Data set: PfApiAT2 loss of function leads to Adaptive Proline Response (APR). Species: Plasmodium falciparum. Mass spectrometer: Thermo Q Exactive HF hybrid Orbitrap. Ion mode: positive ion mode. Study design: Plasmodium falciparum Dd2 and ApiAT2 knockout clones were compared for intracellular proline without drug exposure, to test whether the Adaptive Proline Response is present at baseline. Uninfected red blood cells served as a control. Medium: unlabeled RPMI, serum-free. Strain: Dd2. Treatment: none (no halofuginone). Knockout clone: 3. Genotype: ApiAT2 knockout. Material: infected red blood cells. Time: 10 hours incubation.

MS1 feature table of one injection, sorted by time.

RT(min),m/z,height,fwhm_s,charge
6.41,118.065,9.9e5,3,-
6.41,282.206,3.3e5,7,-
6.42,83.060,1.4e6,2,-
6.42,146.980,8.7e5,3,-
6.42,187.218,3.1e5,3,-
6.43,182.985,2.5e6,1,-
6.43,141.958,2.4e6,1,1
6.43,159.969,9.1e5,1,-
6.43,184.986,4.4e5,1,-
6.43,172.956,4.2e5,1,-
6.43,104.107,5.0e5,1,-
6.43,476.306,3.8e5,6,1
6.44,83.060,1.5e6,2,-
6.44,146.154,8.0e5,21,-
6.44,137.046,1.2e6,1,-
6.44,146.165,9.0e5,9,-
6.44,407.412,6.1e5,2,1
6.44,112.051,4.0e5,1,-
6.44,184.073,4.0e5,2,-
6.44,310.036,2.8e5,12,-
6.45,369.084,4.8e5,16,-
6.45,118.086,4.2e5,11,-
6.45,163.133,1.7e6,13,-
6.45,165.113,1.2e6,18,-
6.46,101.071,1.6e6,6,-
6.46,116.107,2.9e5,13,-
6.46,102.128,2.4e6,8,-
6.46,83.060,1.4e6,1,-
6.46,118.065,8.7e5,4,-
6.46,285.290,3.1e5,3,1
6.46,187.218,2.9e5,1,-
6.47,158.154,3.3e5,37,-
6.47,186.230,5.3e5,5,-
6.47,214.100,3.6e5,21,-
6.49,83.060,1.3e6,5,-
6.49,125.107,6.5e5,6,-
6.49,156.138,5.2e5,6,1
6.49,182.985,1.7e6,4,-
6.49,141.958,1.7e6,2,1
6.49,146.980,9.0e5,6,-
6.49,171.149,8.6e5,7,1
6.49,159.969,6.3e5,4,-
6.49,125.090,4.0e5,10,-
6.49,183.024,3.6e5,5,-
6.49,187.218,2.8e5,5,-
6.50,181.026,8.2e5,4,-
6.51,101.071,1.8e6,3,-
6.53,118.065,8.0e5,20,-
6.53,108.081,7.7e5,6,-
6.54,794.604,1.8e6,6,1
6.54,102.128,1.6e6,6,-
6.54,108.081,6.4e5,3,-
6.54,164.092,4.8e5,10,1
6.54,214.081,4.1e5,32,-
6.54,792.588,1.3e6,3,-
6.54,147.076,8.4e5,7,-
6.54,92.732,5.8e5,2,-
6.54,780.632,3.0e5,3,1
6.55,780.588,3.5e5,3,1
6.56,793.592,6.0e5,4,-
6.56,90.176,4.6e5,4,-
6.56,93.067,3.8e5,1,-
6.56,92.732,8.1e5,3,-
6.56,790.573,5.5e5,3,1
6.57,89.951,3.4e5,3,-
6.58,92.956,1.3e6,3,-
6.58,89.952,8.3e5,5,-
6.58,90.064,6.8e5,3,-
6.58,93.068,6.6e5,3,-
6.58,92.954,4.9e5,3,-
6.58,92.844,4.2e5,4,-
6.58,764.558,3.4e5,4,1
6.58,92.730,3.4e5,3,-
6.58,90.175,3.2e5,2,-
6.58,90.065,1.8e6,3,-
6.58,90.177,8.2e5,4,-
6.59,796.619,9.1e5,4,1
6.59,86.949,2.9e5,1,-
6.60,89.618,9.4e5,3,-
6.60,89.729,4.3e5,2,-
6.60,87.062,3.6e5,1,-
6.60,114.066,3.1e5,4,-
6.60,796.582,2.5e6,4,1
6.60,89.616,3.7e5,3,-
6.60,778.572,2.8e5,3,1
6.61,89.842,2.6e6,5,-
6.61,89.953,1.3e6,4,-
6.61,794.567,2.0e6,4,-
6.61,89.840,1.2e6,4,-
6.61,770.603,7.3e5,3,1
6.61,752.556,7.0e5,3,1
6.61,772.619,5.4e5,4,1
6.61,90.289,4.7e5,3,-
6.61,140.143,3.9e5,5,-
6.62,74.096,3.0e6,3,-
6.63,205.097,2.2e6,3,1
6.63,86.951,2.0e6,3,-
6.63,795.571,1.1e6,3,-
6.63,87.062,8.9e5,3,-
6.63,86.950,8.6e5,3,-
6.63,87.397,7.1e5,1,-
6.63,87.175,6.1e5,2,-
6.63,87.510,5.8e5,1,-
6.63,758.603,5.3e5,3,1
6.63,87.061,3.6e5,3,-
6.63,188.070,2.0e6,3,1
6.63,87.398,1.7e6,5,-
6.63,768.588,1.3e6,4,1
6.63,86.727,9.4e5,2,-
6.63,86.838,4.1e5,3,-
6.63,86.725,3.7e5,2,-
6.63,102.128,1.2e6,2,-
6.63,87.733,1.2e6,3,-
6.63,798.598,1.2e6,5,1
6.63,87.733,4.6e5,2,-
6.64,742.573,1.5e6,5,1
6.64,768.551,5.0e5,5,1
6.64,778.538,2.9e5,3,1
6.64,745.592,1.4e6,3,1
6.64,87.510,1.2e6,1,-
6.64,182.985,5.8e5,5,-
6.64,141.958,4.6e5,7,-
6.65,84.507,3.0e5,2,-
6.66,744.589,2.9e6,4,-
6.66,792.625,4.1e5,3,-
6.66,87.734,2.1e6,2,-
6.66,87.621,1.8e6,4,-
6.66,87.510,1.6e6,1,-
6.66,87.509,6.1e5,2,-
6.66,197.152,3.0e5,4,-
6.68,87.175,1.9e6,3,-
6.68,87.510,1.7e6,1,-
6.68,87.286,8.6e5,3,-
6.68,87.846,4.8e5,4,-
6.68,184.073,2.6e6,10,-
6.68,426.357,2.5e6,3,1
6.68,730.573,1.9e6,3,1
6.68,86.065,5.7e5,3,-
6.68,728.558,4.1e5,3,-
6.69,84.507,2.3e6,1,-
6.69,771.570,4.5e5,4,-
6.70,84.284,1.8e6,2,-
6.70,84.731,9.9e5,2,-
6.70,770.567,9.3e5,5,-
6.70,716.557,5.7e5,4,1
6.70,752.521,2.9e5,4,-
6.71,761.644,4.4e5,4,-
6.71,84.284,2.7e6,1,-
6.71,84.731,1.2e6,1,-
6.71,84.283,9.1e5,1,-
6.71,190.144,6.7e5,5,2
6.72,84.618,2.0e6,6,-
6.72,190.395,3.1e5,5,-
6.74,764.598,1.2e6,5,1
6.74,414.357,3.2e5,5,1
6.75,82.951,7.0e5,3,-
6.75,84.060,5.6e5,4,-
6.75,83.062,3.1e5,2,-
6.75,744.553,2.8e6,3,1
6.75,74.096,1.6e6,3,-
6.76,81.729,1.3e6,2,-
6.76,81.505,7.4e5,2,-
6.77,400.341,3.1e6,3,1
6.77,81.394,2.2e6,3,-
6.77,81.729,2.2e6,2,-
6.77,81.616,2.0e6,2,-
6.77,754.534,1.4e6,4,-
6.77,719.541,1.2e6,3,-
6.77,81.392,8.2e5,3,-
6.77,81.840,4.3e5,3,-
6.77,750.590,4.2e5,3,-
6.77,81.170,4.0e5,2,-
6.77,183.640,3.1e5,3,-
6.78,124.087,1.1e6,2,-
6.78,81.728,6.5e5,3,-
6.78,718.573,3.6e5,4,1
6.79,718.537,2.7e6,3,-
6.79,130.159,1.5e6,2,-
6.79,78.502,9.4e5,3,-
6.79,742.536,8.9e5,5,1
6.79,791.598,3.9e5,3,-
6.79,728.521,3.0e6,4,1
6.79,793.615,1.1e6,3,1
6.79,755.538,6.0e5,4,-
6.79,80.060,5.8e5,3,-
6.79,774.561,4.7e5,6,1
6.79,163.133,1.4e6,19,-
6.79,78.502,4.8e5,2,-
6.79,72.081,4.1e5,6,-
6.79,798.563,3.8e5,4,-
6.80,78.503,1.4e6,2,-
6.80,128.131,1.2e6,1,-
6.80,78.614,5.1e5,2,-
6.80,779.598,3.6e5,5,1
6.80,147.076,1.1e6,2,-
6.80,765.584,7.6e5,3,1
6.80,164.092,4.3e5,4,-
6.82,371.326,6.6e5,3,1
6.82,83.060,3.4e5,1,-
6.82,692.521,1.3e6,3,1
6.82,102.128,1.1e6,4,-
6.82,127.125,8.6e5,1,-
6.82,616.176,6.1e5,9,-
6.84,173.130,2.3e6,2,-
6.84,260.106,1.5e6,4,1
6.84,130.050,4.6e5,7,1
6.84,124.087,3.1e6,6,-
6.84,678.505,1.6e6,3,1
6.84,778.594,6.4e5,3,-
6.84,214.079,3.8e5,35,-
6.85,138.127,1.0e6,2,-
6.85,210.050,5.3e5,4,1
6.86,127.125,1.7e6,3,1
6.86,218.100,1.1e6,4,1
6.86,776.578,5.5e5,5,-
6.86,157.110,3.2e5,4,-
6.86,173.130,2.7e6,2,-
6.87,141.958,4.3e5,3,-
6.88,118.065,7.6e5,3,-
6.89,72.081,5.5e5,4,-
6.90,118.065,7.4e5,1,-
6.90,201.123,3.1e5,5,-
6.90,214.100,2.9e5,5,-
6.91,102.128,1.3e6,1,-
6.92,101.071,2.7e6,10,-
6.92,147.076,2.4e6,9,-
6.92,284.331,1.7e6,29,-
6.92,202.216,1.4e6,28,-
6.92,231.170,6.4e5,5,1
6.92,182.985,6.4e5,7,-
6.92,164.092,3.7e5,10,-
6.92,118.086,3.6e5,15,-
6.92,87.055,3.3e5,8,-
6.92,102.128,1.5e6,5,-
6.92,83.060,7.2e5,6,1
6.92,72.081,5.7e5,1,1
6.93,146.980,3.1e5,32,-
6.93,129.139,1.3e6,7,-
6.93,230.140,4.6e5,9,-
6.94,141.000,1.8e6,39,-
6.94,104.107,8.5e5,7,-
6.94,159.030,4.0e5,34,-
6.94,118.065,7.8e5,2,-
6.94,83.060,7.5e5,2,-
6.95,130.086,1.8e6,3,1
6.95,163.133,1.6e6,24,-
6.95,165.054,1.1e6,4,1
6.95,226.045,4.5e5,4,1
6.95,131.162,4.0e5,14,-
6.95,188.228,3.6e5,15,-
6.95,136.075,7.0e5,4,1
6.97,158.154,4.6e5,6,1
6.97,186.214,3.9e5,10,-
6.97,203.223,2.8e6,9,1
6.98,102.128,1.3e6,9,-
6.98,118.065,7.6e5,1,-
6.98,288.289,2.8e5,15,-
6.98,343.295,1.4e6,4,1
6.98,365.277,4.3e5,4,-
6.99,285.334,3.5e5,29,-
6.99,292.132,1.3e6,5,1
7.00,129.139,1.1e6,2,-
7.00,112.112,3.1e5,9,1
7.01,90.977,3.6e5,20,-
7.01,118.065,7.4e5,2,-
7.02,132.102,1.1e6,2,-
7.02,86.096,5.6e5,2,-
7.03,87.055,2.8e5,6,-
7.04,90.407,3.0e5,2,-
7.04,90.408,7.1e5,2,-
7.04,150.128,3.3e5,5,-
7.04,246.090,2.9e5,5,-
7.05,90.519,4.4e5,2,-
7.05,90.091,3.6e5,7,-
7.06,86.096,2.8e6,2,-
7.06,214.081,4.0e5,33,-
7.07,184.073,1.3e6,5,-
7.07,90.408,1.1e6,3,-
7.07,90.520,5.4e5,2,-
7.07,118.065,7.7e5,4,-
7.07,700.451,4.1e5,4,1
7.07,398.340,4.0e5,5,-
7.08,678.469,1.7e6,5,1
7.08,799.667,9.7e5,4,-
7.08,90.184,5.0e5,4,-
7.08,694.464,4.1e5,4,1
7.08,87.100,3.2e5,2,-
7.09,147.076,1.6e6,5,-
7.09,101.071,1.0e6,4,1
7.09,122.081,3.8e5,18,-
7.09,72.081,3.6e5,3,-
7.10,176.066,1.6e6,4,-
7.10,676.453,7.4e5,5,1
7.12,165.113,2.0e6,3,-
7.12,783.636,5.3e5,4,1
7.13,192.159,9.6e5,5,1
7.13,527.250,2.8e5,7,1
7.13,759.635,4.5e5,5,1
7.13,664.454,4.0e5,6,-
7.13,102.128,1.1e6,2,-
7.14,757.620,8.6e5,4,-
7.15,102.128,1.1e6,1,-
7.16,104.107,5.6e5,8,-
7.16,186.218,5.5e5,8,-
7.16,758.623,3.7e5,4,-
7.16,118.065,7.0e5,6,-
7.17,102.128,1.3e6,1,-
7.17,733.618,6.6e5,6,1
7.17,83.060,5.7e5,17,-
7.17,141.958,3.2e5,5,-
7.17,75.100,2.0e6,3,1
7.17,129.139,9.4e5,4,-
7.17,72.081,4.6e5,10,1
7.17,118.123,4.0e5,11,-
7.17,214.100,2.8e5,3,-
7.18,652.444,3.5e5,5,-
7.18,150.058,1.3e6,3,1
7.18,133.032,4.0e5,5,1
7.18,247.166,3.1e5,25,-
7.19,666.433,8.1e5,4,1
7.19,75.100,1.6e6,1,-
7.20,651.442,1.4e6,5,-
7.20,150.058,1.3e6,2,1
7.20,166.117,3.9e5,10,-
7.21,86.097,1.3e6,2,-
7.21,102.128,1.1e6,3,-
7.21,144.982,6.9e5,32,-
7.22,129.139,9.5e5,5,-
7.22,672.421,6.3e5,5,-
7.22,231.116,5.9e5,137,-
7.22,731.605,2.8e6,4,1
7.23,729.590,2.3e6,4,1
7.23,86.096,1.9e6,4,-
7.23,706.590,1.5e6,6,1
7.23,118.065,6.5e5,2,-
7.23,753.586,4.7e5,4,-
7.23,728.570,3.4e5,8,-
7.24,751.570,4.5e5,4,1
7.26,118.065,6.5e5,7,-
7.26,78.285,4.7e5,2,-
7.27,78.173,1.5e6,2,-
7.27,717.589,1.2e6,4,1
7.27,739.571,3.2e5,3,1
7.27,90.977,2.3e6,1,-
7.27,78.284,3.3e5,2,-
7.28,80.616,5.4e5,2,-
7.29,78.174,2.1e6,3,-
7.29,184.073,2.0e6,5,-
7.29,163.133,1.4e6,5,-
7.29,636.422,4.4e5,4,1
7.29,72.081,3.1e5,1,-
7.29,104.107,1.2e6,3,-
7.29,343.285,7.9e5,4,2
7.29,80.948,3.4e5,3,-
7.29,78.172,8.8e5,3,-
7.30,442.260,2.9e5,2,2
7.30,130.159,1.4e6,3,-
7.31,102.128,7.1e5,3,-
7.31,86.096,5.6e5,1,-
7.32,689.558,2.1e6,2,1
7.32,104.107,2.0e6,3,1
7.32,791.527,9.0e5,3,1
7.32,80.616,8.0e5,3,-
7.32,80.728,3.1e5,4,-
7.33,723.540,2.8e6,3,1
7.33,711.540,2.0e6,3,1
7.33,726.057,6.7e5,4,1
7.33,675.542,5.2e5,3,1
7.33,782.565,8.6e5,1,1
7.33,760.583,8.4e5,1,-
7.33,226.962,7.2e5,2,-
7.33,779.527,6.0e5,3,1
7.34,90.973,4.9e5,4,-
7.34,90.973,3.5e5,2,-
7.34,247.144,1.4e6,4,-
7.34,123.092,6.1e5,4,-
7.35,188.070,2.9e5,4,-
7.36,132.003,6.9e5,9,-
7.36,337.113,4.5e5,3,-
7.36,232.115,3.2e5,2,-
7.36,736.856,2.7e6,6,1
7.36,185.115,1.9e6,11,1
7.36,697.524,1.6e6,3,1
7.36,668.869,1.1e6,7,-
7.36,771.351,7.8e5,5,-
7.36,737.357,6.5e5,6,2
7.36,70.540,6.3e5,7,-
7.36,78.095,5.3e5,7,-
7.36,85.649,4.3e5,7,-
7.36,93.203,3.8e5,7,-
7.37,765.511,5.9e5,3,1
7.37,703.363,5.4e5,3,-
7.37,220.167,3.1e5,8,-
7.37,277.098,6.2e5,9,-
7.39,91.980,1.1e6,9,-
7.39,160.968,8.5e5,8,-
7.39,92.981,4.5e5,9,-
7.40,226.970,4.3e5,8,-
7.41,90.974,6.0e5,2,-
7.42,102.128,1.8e6,1,-
